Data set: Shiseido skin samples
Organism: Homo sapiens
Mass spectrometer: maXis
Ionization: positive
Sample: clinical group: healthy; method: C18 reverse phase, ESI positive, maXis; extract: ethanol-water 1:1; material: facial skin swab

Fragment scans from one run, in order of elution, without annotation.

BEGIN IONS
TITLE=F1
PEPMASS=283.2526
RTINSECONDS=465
85.067 17
135.110 12
139.111 20
177.159 15
185.155 17
227.206 12
240.885 13
247.242 18
265.254 100
266.256 18
END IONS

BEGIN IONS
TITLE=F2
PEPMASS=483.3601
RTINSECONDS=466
167.087 15
177.096 13
196.998 14
214.083 19
220.033 12
235.007 17
361.211 15
409.337 16
463.412 17
481.354 100
END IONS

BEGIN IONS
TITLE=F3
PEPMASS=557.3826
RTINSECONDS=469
133.084 87
196.866 73
265.162 77
381.281 76
382.769 75
397.290 73
537.668 97
554.185 74
554.302 100
554.404 97
END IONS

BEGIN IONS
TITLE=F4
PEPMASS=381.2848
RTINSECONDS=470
203.198 65
223.156 72
269.796 85
281.190 97
337.140 61
363.311 100
364.302 31
379.272 28
END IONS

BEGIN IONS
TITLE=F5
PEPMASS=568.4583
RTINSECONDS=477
89.058 18
133.085 16
184.889 22
206.135 27
255.264 17
258.249 18
528.020 16
551.451 100
552.446 28
565.424 16
END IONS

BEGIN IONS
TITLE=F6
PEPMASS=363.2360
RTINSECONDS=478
80.948 16
158.962 17
185.884 17
251.126 100
252.140 23
276.916 29
339.225 20
343.877 17
349.901 13
361.388 25
END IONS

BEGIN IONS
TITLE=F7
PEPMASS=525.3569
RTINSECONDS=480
133.081 100
161.092 79
191.142 95
311.286 90
393.318 60
411.311 76
417.362 67
461.350 80
465.424 76
509.412 65
END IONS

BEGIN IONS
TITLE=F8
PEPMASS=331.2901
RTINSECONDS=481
147.085 31
147.115 44
157.103 69
164.108 86
188.009 74
313.306 42
314.295 100
323.849 13
END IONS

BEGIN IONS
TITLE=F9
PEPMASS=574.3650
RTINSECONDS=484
81.033 49
157.121 70
206.137 32
215.162 32
264.174 29
273.200 37
553.356 29
571.418 79
571.912 31
572.410 100
END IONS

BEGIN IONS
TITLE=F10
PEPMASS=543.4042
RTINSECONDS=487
106.036 100
237.184 66
446.708 63
458.789 60
463.396 97
501.293 71
538.290 80
540.387 68
541.392 81
541.448 98
END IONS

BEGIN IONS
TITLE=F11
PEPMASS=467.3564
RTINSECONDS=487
193.125 100
220.167 71
241.204 71
277.134 70
284.810 95
423.279 72
424.327 99
449.073 100
464.302 72
465.336 68
END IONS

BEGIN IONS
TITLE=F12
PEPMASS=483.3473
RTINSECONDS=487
80.948 22
133.085 32
178.112 35
179.115 27
211.135 40
229.149 28
342.772 25
343.771 25
367.194 23
481.361 100
END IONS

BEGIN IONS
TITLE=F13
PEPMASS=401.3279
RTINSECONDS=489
95.083 66
141.111 70
208.908 48
273.252 44
326.852 47
341.234 51
366.004 44
383.333 100
384.323 47
389.983 41
END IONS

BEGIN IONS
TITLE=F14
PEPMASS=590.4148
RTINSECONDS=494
81.029 42
99.078 31
117.089 43
157.120 100
175.132 46
215.162 26
233.174 61
291.217 45
349.257 35
429.278 21
END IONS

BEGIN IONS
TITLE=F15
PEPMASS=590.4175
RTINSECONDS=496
99.079 85
117.088 58
157.122 100
175.140 41
215.162 20
233.179 34
273.203 20
291.216 30
429.279 31
587.314 20
END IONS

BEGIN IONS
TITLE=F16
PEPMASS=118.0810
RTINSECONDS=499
99.508 100
101.337 39
END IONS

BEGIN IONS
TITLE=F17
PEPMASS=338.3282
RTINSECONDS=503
86.105 36
95.085 85
97.106 39
128.107 64
135.114 51
136.122 29
186.885 30
296.335 39
303.311 45
321.314 100
END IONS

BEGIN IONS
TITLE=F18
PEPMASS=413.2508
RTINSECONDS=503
136.127 66
148.991 93
159.111 65
167.140 19
186.109 65
213.969 84
216.945 22
227.125 100
275.229 53
342.750 31
END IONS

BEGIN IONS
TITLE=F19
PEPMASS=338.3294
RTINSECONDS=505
95.082 73
100.074 77
111.080 100
128.103 57
151.036 56
198.181 57
221.224 68
304.308 56
321.315 66
322.332 96
END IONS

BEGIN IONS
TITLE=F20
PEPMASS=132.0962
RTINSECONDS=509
86.100 46
99.950 40
111.021 52
116.973 55
117.959 100
125.955 8
END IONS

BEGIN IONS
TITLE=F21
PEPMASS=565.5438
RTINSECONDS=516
129.052 7
281.295 23
282.279 100
299.304 18
309.323 13
310.308 59
311.311 21
328.350 7
547.548 9
562.466 7
END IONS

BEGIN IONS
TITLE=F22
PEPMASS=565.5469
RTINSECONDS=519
184.892 9
281.292 14
282.280 80
283.285 9
299.305 12
300.304 7
309.325 7
310.310 100
311.312 42
327.336 14
END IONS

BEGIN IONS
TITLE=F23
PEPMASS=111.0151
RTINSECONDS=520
97.005 100
END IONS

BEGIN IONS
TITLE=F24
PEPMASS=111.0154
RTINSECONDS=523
92.961 100
END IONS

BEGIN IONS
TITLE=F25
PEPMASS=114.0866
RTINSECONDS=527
113.106 12
114.072 13
114.091 100
END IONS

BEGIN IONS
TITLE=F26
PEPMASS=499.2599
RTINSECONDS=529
117.090 62
133.084 61
282.280 100
284.815 81
286.821 68
303.826 62
353.795 63
370.790 44
434.895 84
497.393 66
END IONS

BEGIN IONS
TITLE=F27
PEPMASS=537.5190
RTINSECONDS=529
175.016 5
181.980 6
279.119 5
281.321 6
282.279 100
283.282 26
299.304 14
309.113 5
327.341 6
436.210 7
END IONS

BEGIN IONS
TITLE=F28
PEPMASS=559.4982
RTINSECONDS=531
99.041 74
117.092 69
274.256 72
308.906 70
342.770 65
407.294 76
407.791 76
437.236 65
462.284 100
466.354 59
END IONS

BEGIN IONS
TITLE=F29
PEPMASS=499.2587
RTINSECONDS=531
135.004 44
151.130 38
227.173 55
284.815 100
311.162 60
326.175 34
389.245 48
455.776 56
496.447 29
496.552 20
END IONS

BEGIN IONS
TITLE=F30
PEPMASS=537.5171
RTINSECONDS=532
208.005 2
281.296 22
282.277 100
282.329 4
283.282 14
299.304 18
300.308 3
535.384 3
END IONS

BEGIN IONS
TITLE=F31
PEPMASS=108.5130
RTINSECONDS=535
92.943 100
END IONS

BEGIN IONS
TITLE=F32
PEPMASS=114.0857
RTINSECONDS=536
96.081 100
END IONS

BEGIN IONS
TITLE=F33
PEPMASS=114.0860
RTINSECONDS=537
97.063 21
114.089 100
END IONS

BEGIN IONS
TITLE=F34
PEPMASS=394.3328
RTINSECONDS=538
229.043 19
250.151 5
257.222 15
322.254 100
323.254 61
324.143 8
336.271 10
348.795 15
379.217 14
389.366 4
END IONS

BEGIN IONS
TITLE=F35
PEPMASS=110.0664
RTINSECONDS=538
91.007 39
110.069 100
END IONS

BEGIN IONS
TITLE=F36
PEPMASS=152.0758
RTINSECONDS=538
134.070 100
END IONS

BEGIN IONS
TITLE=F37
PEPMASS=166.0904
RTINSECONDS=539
123.060 69
124.085 100
125.107 71
131.050 68
149.134 15
150.085 63
END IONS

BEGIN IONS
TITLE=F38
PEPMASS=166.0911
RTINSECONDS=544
123.054 60
124.086 83
124.113 100
148.082 39
END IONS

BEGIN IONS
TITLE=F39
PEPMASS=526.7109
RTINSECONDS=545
188.903 9
190.901 100
208.913 35
242.929 16
299.096 15
317.206 12
327.788 14
353.197 15
375.750 12
509.961 16
END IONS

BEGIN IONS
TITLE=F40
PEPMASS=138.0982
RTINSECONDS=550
136.949 28
137.072 44
137.107 38
138.099 100
END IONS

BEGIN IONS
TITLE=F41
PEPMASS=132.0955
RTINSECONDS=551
86.097 100
93.156 6
99.510 36
100.510 34
108.515 45
109.512 33
115.965 10
118.516 32
END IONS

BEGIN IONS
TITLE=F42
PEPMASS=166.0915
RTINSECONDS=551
109.060 100
113.995 17
124.085 81
124.093 90
125.093 38
END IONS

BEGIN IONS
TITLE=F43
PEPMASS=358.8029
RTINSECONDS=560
190.899 100
300.059 22
313.223 32
357.176 32
END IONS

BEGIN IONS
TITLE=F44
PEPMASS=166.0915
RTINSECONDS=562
84.054 61
123.060 54
124.087 57
125.079 100
138.062 28
148.094 60
END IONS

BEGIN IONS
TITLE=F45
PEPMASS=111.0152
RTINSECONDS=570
97.006 100
END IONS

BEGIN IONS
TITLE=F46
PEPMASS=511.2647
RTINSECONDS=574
142.937 100
144.932 7
144.946 4
160.945 4
161.132 5
191.160 4
284.812 4
343.129 4
508.393 4
509.352 4
END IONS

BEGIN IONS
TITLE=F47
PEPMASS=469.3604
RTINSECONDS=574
115.976 86
164.037 100
190.902 87
232.993 73
243.852 80
287.176 88
305.198 88
311.091 59
452.365 57
453.335 68
END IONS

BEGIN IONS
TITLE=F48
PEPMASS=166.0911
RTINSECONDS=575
110.007 26
124.108 100
149.065 60
END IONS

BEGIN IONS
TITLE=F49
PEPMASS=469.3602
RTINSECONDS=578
133.083 96
138.053 68
183.085 94
216.916 76
224.108 47
250.140 65
299.213 100
303.905 48
367.138 62
467.363 60
END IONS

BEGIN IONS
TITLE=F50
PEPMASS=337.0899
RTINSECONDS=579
163.105 15
172.082 100
261.130 22
335.109 79
END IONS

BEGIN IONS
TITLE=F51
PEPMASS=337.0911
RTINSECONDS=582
208.907 81
219.038 100
253.109 90
279.198 68
282.183 17
285.245 17
295.125 20
308.932 85
335.140 31
END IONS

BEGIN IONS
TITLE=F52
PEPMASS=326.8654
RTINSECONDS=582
90.976 68
158.964 100
188.907 31
190.976 40
205.130 36
209.017 27
215.891 31
251.913 41
264.837 38
309.220 30
END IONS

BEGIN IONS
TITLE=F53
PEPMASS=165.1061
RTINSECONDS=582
124.083 95
137.065 89
149.082 100
END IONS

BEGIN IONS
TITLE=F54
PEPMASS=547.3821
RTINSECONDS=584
113.127 15
132.989 14
175.136 15
193.015 67
305.139 100
306.148 27
323.148 71
324.140 15
532.333 14
545.355 13
END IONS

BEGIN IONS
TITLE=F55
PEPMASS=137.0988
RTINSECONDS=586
136.124 18
137.067 4
137.104 100
END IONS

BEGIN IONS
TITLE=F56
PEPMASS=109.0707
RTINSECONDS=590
108.078 49
109.074 100
END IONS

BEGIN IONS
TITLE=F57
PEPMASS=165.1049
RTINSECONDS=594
108.055 39
124.063 54
124.087 100
125.105 9
147.064 64
148.083 36
END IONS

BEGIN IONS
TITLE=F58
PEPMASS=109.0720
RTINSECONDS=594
109.077 100
END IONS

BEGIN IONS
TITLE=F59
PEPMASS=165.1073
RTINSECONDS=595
124.087 61
124.112 34
125.080 43
148.084 100
END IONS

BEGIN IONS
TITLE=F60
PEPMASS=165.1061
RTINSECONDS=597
83.058 29
124.086 63
125.068 26
147.090 13
148.087 100
END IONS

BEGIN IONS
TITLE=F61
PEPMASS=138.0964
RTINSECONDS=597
97.076 69
110.095 85
136.107 100
END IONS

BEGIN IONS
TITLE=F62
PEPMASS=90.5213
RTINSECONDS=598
79.017 73
79.341 12
79.515 3
81.517 15
88.022 100
88.553 6
88.938 9
END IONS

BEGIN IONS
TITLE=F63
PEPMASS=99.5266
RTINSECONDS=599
79.017 25
87.003 20
88.021 100
89.024 3
91.030 3
94.948 3
96.008 13
97.008 11
97.027 61
98.006 8
END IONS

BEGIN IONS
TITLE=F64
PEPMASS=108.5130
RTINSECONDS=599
87.002 81
88.002 36
89.007 56
89.960 100
90.946 92
91.025 36
95.012 35
96.007 77
97.027 31
98.015 46
END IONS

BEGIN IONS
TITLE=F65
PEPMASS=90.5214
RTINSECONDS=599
79.017 38
88.023 100
88.520 10
90.525 7
END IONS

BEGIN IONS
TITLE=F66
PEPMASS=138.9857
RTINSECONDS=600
84.958 60
102.969 100
104.975 4
115.961 3
116.973 2
119.940 4
119.963 5
120.979 72
121.010 5
136.969 4
END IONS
